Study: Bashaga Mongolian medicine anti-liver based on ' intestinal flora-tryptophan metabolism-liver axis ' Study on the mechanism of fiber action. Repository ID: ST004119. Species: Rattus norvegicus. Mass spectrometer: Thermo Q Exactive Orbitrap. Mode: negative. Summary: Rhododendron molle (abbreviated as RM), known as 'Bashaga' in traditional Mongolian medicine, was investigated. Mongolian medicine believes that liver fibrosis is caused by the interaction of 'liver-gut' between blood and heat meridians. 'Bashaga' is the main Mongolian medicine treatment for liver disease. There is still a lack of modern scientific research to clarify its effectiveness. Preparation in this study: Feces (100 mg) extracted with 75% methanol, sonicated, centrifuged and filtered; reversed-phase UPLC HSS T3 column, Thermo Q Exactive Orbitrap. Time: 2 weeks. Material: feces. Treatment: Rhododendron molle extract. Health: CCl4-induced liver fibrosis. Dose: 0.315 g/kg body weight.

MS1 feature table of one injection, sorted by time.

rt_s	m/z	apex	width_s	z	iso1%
609	449.3630	4.2e4	11	-	-
609	228.9044	3.6e4	47	-	-
611	374.2697	4.2e5	9	-	-
611	486.2679	3.6e5	9	1	34
611	462.1196	3.6e5	9	-	-
611	406.1449	3.1e5	6	-	-
611	399.1837	2.1e5	9	-	-
611	577.3589	1.2e5	9	-	-
611	401.1995	8.9e4	9	-	-
611	447.3114	7.6e4	15	-	-
611	582.3208	7.3e4	6	-	-
611	163.9124	5.6e4	43	-	-
611	316.7783	5.1e4	34	-	-
611	604.4980	4.4e4	13	-	-
613	539.2101	3.5e5	6	-	-
613	461.3270	3.0e5	9	-	-
613	607.4573	2.7e5	21	1	45
613	482.3956	2.6e5	9	-	-
613	553.3197	1.9e5	13	1	41
613	192.9280	1.6e5	67	-	-
613	496.3277	1.4e5	11	-	-
613	537.3200	1.4e5	19	-	-
613	507.2726	1.3e5	13	-	-
613	553.2831	1.2e5	9	-	-
613	673.5403	1.2e5	22	1	46
613	187.9409	1.2e5	118	-	-
613	328.9033	7.4e4	47	-	-
613	136.8618	6.3e4	17	-	-
613	507.3087	5.9e4	22	-	-
613	413.8810	5.0e4	52	-	-
613	147.9617	3.6e4	26	-	-
615	564.3381	4.6e5	19	-	-
615	354.1498	2.7e5	9	-	-
615	608.3744	1.8e5	13	-	-
615	407.2023	1.5e5	13	-	-
615	447.3478	1.5e5	9	-	-
615	391.3058	1.5e5	13	-	-
615	571.2723	1.4e5	9	-	-
615	609.4728	1.1e5	11	-	-
615	611.4071	1.1e5	11	-	-
